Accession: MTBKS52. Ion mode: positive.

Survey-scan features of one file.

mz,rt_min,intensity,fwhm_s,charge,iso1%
141.990,13.31,3.7e1,11,-,-
141.962,13.32,3.6e1,6,-,-
113.020,13.33,2.6e1,4,-,-
417.249,13.33,2.4e1,8,-,-
158.009,13.34,1.1e1,3,-,-
144.981,13.34,1.0e1,3,-,-
145.957,13.35,1.9e1,3,-,-
115.968,13.36,3.1e1,20,-,-
114.017,13.36,1.3e1,4,-,-
125.971,13.36,1.3e1,6,-,-
138.985,13.36,9.5e0,5,-,-
101.075,13.37,1.8e1,6,-,-
154.970,13.40,1.7e1,5,-,-
245.887,13.40,1.7e1,4,-,-
138.979,13.40,1.1e1,4,-,-
114.019,13.40,9.1e0,4,-,-
145.961,13.40,2.5e1,7,-,-
137.965,13.40,1.1e1,5,-,-
526.445,13.41,1.1e1,6,-,-
141.001,13.42,3.7e1,14,-,-
110.020,13.45,2.8e1,23,-,-
241.889,13.45,2.5e1,5,-,-
284.915,13.45,1.5e1,6,-,-
143.965,13.48,4.5e1,45,-,-
182.972,13.48,3.7e1,7,-,-
223.993,13.48,2.4e1,14,-,-
245.883,13.48,1.6e1,3,-,-
165.987,13.48,1.5e1,3,-,-
256.927,13.48,1.2e1,4,-,-
337.282,13.49,3.3e1,12,-,-
154.976,13.50,1.7e1,4,-,-
142.993,13.51,1.8e1,11,-,-
473.276,13.51,1.6e1,8,-,-
112.520,13.52,4.1e1,73,-,-
417.243,13.52,1.5e1,8,-,-
125.971,13.52,1.3e1,7,-,-
117.963,13.52,1.3e1,5,-,-
466.279,13.54,5.1e1,3,-,-
141.985,13.54,3.5e1,6,-,-
113.018,13.54,3.3e1,44,-,-
241.896,13.54,1.7e1,5,-,-
284.919,13.55,1.2e1,4,-,-
641.126,13.56,1.3e1,8,-,-
540.690,13.56,1.0e1,5,-,-
529.387,13.56,1.0e1,3,-,-
539.683,13.56,1.0e1,7,-,-
306.983,13.56,9.1e0,4,-,-
966.552,13.57,4.4e1,6,-,-
271.100,13.57,3.6e1,12,-,-
186.983,13.57,3.4e1,5,-,-
536.196,13.57,2.7e1,11,-,-
639.136,13.57,2.6e1,7,-,-
491.298,13.58,1.4e1,4,-,-
509.287,13.58,1.4e1,3,-,-
313.908,13.58,1.1e1,4,-,-
1021.473,13.59,3.4e1,5,-,-
145.958,13.59,2.6e1,10,-,-
711.213,13.59,2.5e1,10,-,-
512.227,13.59,2.0e1,4,-,-
137.970,13.59,1.4e1,8,-,-
165.991,13.59,1.3e1,5,-,-
511.236,13.60,3.2e1,8,-,-
538.199,13.60,2.4e1,7,-,-
1121.394,13.60,1.0e1,3,-,-
540.201,13.61,5.2e1,10,-,-
304.978,13.61,3.3e1,6,-,-
506.260,13.61,3.2e1,5,-,-
484.283,13.61,3.0e1,12,-,-
512.234,13.61,2.0e1,7,-,-
271.603,13.61,1.5e1,3,-,-
304.985,13.61,3.3e1,3,-,-
578.210,13.62,3.4e1,9,-,-
640.133,13.63,1.7e1,5,-,-
338.287,13.63,9.1e0,5,-,-
291.615,13.64,2.4e1,11,-,-
1021.489,13.64,2.1e1,5,-,-
291.116,13.64,1.6e1,10,-,-
270.603,13.65,2.2e1,9,-,-
443.346,13.65,1.6e1,4,-,-
144.990,13.65,1.4e1,7,-,-
511.733,13.65,1.3e1,4,-,-
245.886,13.67,1.6e1,8,-,-
878.628,13.68,1.1e1,3,-,-
243.890,13.69,3.7e1,3,1,27
141.965,13.69,2.1e1,5,-,-
101.012,13.69,9.1e0,11,-,-
399.319,13.70,1.4e1,3,-,-
269.093,13.71,1.0e1,4,-,-
144.985,13.72,1.1e1,7,-,-
241.890,13.72,2.5e1,3,-,-
114.015,13.72,1.1e1,10,-,-
284.911,13.73,1.6e1,2,-,-
145.962,13.74,2.3e1,5,-,-
835.601,13.74,1.1e1,4,-,-
417.244,13.74,1.1e1,8,-,-
182.971,13.75,3.4e1,15,-,-
140.964,13.75,1.2e1,5,-,-
834.630,13.75,1.2e1,6,-,-
138.979,13.76,1.3e1,7,-,-
284.923,13.77,1.4e1,5,-,-
505.268,13.78,2.7e1,2,-,-
101.509,13.78,1.4e1,7,-,-
524.377,13.78,3.3e1,5,-,-
140.998,13.79,4.6e1,17,-,-
101.966,13.79,1.0e1,5,-,-
110.021,13.81,2.3e1,42,-,-
443.339,13.82,1.5e1,4,-,-
790.607,13.82,1.2e1,6,1,50
284.913,13.83,1.7e1,4,-,-
182.970,13.85,3.7e1,6,-,-
145.957,13.85,2.5e1,8,-,-
487.361,13.85,1.4e1,5,-,-
223.997,13.87,2.1e1,10,-,-
165.994,13.88,1.9e1,11,-,-
117.963,13.88,1.4e1,4,-,-
144.982,13.88,1.3e1,6,-,-
243.894,13.89,3.7e1,3,-,-
141.987,13.89,3.5e1,5,-,-
284.922,13.89,2.4e1,3,-,-
145.962,13.89,2.1e1,5,-,-
115.967,13.89,2.9e1,8,-,-
790.591,13.89,1.0e1,7,-,-
245.888,13.91,2.3e1,15,-,-
114.016,13.91,1.3e1,5,-,-
142.993,13.92,1.9e1,6,-,-
614.492,13.92,9.1e0,3,-,-
158.967,13.93,1.7e1,5,-,-
101.508,13.96,1.2e1,10,-,-
186.984,13.98,3.1e1,3,-,-
101.074,13.98,2.2e1,29,-,-
158.971,13.98,2.1e1,4,-,-
156.997,13.98,1.7e1,7,-,-
241.896,13.99,2.5e1,10,-,-
101.011,13.99,1.5e1,5,-,-
422.387,13.99,1.3e1,2,-,-
138.984,13.99,1.1e1,6,-,-
337.279,14.00,1.0e1,4,-,-
182.969,14.00,3.7e1,16,-,-
839.527,14.00,2.1e1,4,-,-
113.967,14.00,1.9e1,13,-,-
571.481,14.00,1.1e1,3,-,-
141.962,14.01,2.5e1,5,-,-
526.442,14.01,1.3e1,3,-,-
182.196,14.01,1.0e1,7,-,-
540.454,14.02,1.0e1,5,-,-
115.968,14.03,2.2e1,6,-,-
834.622,14.03,1.6e1,7,-,-
614.501,14.03,1.4e1,3,-,-
141.002,14.04,4.2e1,22,-,-
245.891,14.04,1.8e1,6,-,-
125.969,14.04,1.0e1,3,-,-
114.019,14.05,1.2e1,4,-,-
652.672,14.05,9.1e0,6,-,-
790.591,14.06,2.1e1,5,-,-
570.469,14.06,1.4e1,5,-,-
100.012,14.07,1.7e1,6,-,-
263.242,14.08,2.3e1,5,-,-
355.284,14.08,1.2e1,6,-,-
188.985,14.08,1.1e1,7,-,-
380.351,14.08,9.1e0,7,-,-
186.989,14.09,2.5e1,5,-,-
144.988,14.09,1.8e1,3,-,-
245.890,14.10,2.6e1,8,-,-
284.916,14.10,2.5e1,12,-,-
138.984,14.11,2.4e1,4,-,-
158.967,14.11,2.3e1,12,-,-
117.965,14.11,1.4e1,6,-,-
286.921,14.11,1.0e1,5,-,-
165.996,14.13,1.7e1,6,-,-
279.242,14.14,5.4e1,4,-,-
417.255,14.14,1.0e1,3,-,-
335.161,14.15,3.1e1,4,-,-
158.975,14.15,2.0e1,3,-,-
707.496,14.15,1.0e1,3,-,-
115.966,14.16,2.8e1,4,-,-
145.960,14.16,2.6e1,6,-,-
564.558,14.16,1.6e1,3,-,-
702.538,14.16,1.4e1,3,-,-
241.889,14.17,1.4e1,4,-,-
142.996,14.18,1.8e1,6,-,-
284.921,14.19,2.1e1,5,-,-
658.515,14.19,1.3e1,5,-,-
286.908,14.20,1.1e1,4,-,-
258.914,14.20,1.1e1,4,-,-
186.986,14.21,3.7e1,8,-,-
497.320,14.22,3.2e1,6,-,-
385.199,14.22,2.1e1,8,-,-
620.634,14.22,9.1e0,6,-,-
223.995,14.23,2.5e1,12,-,-
271.094,14.23,1.8e1,4,-,-
452.415,14.23,1.1e1,6,-,-
101.013,14.23,1.0e1,6,-,-
496.432,14.23,1.0e1,5,-,-
335.277,14.25,1.6e1,4,-,-
384.199,14.26,3.2e1,8,-,-
550.437,14.26,1.8e1,5,-,-
380.335,14.26,9.1e0,3,-,-
733.457,14.27,4.4e1,6,-,-
532.413,14.27,4.4e1,7,-,-
536.518,14.27,1.1e1,4,-,-
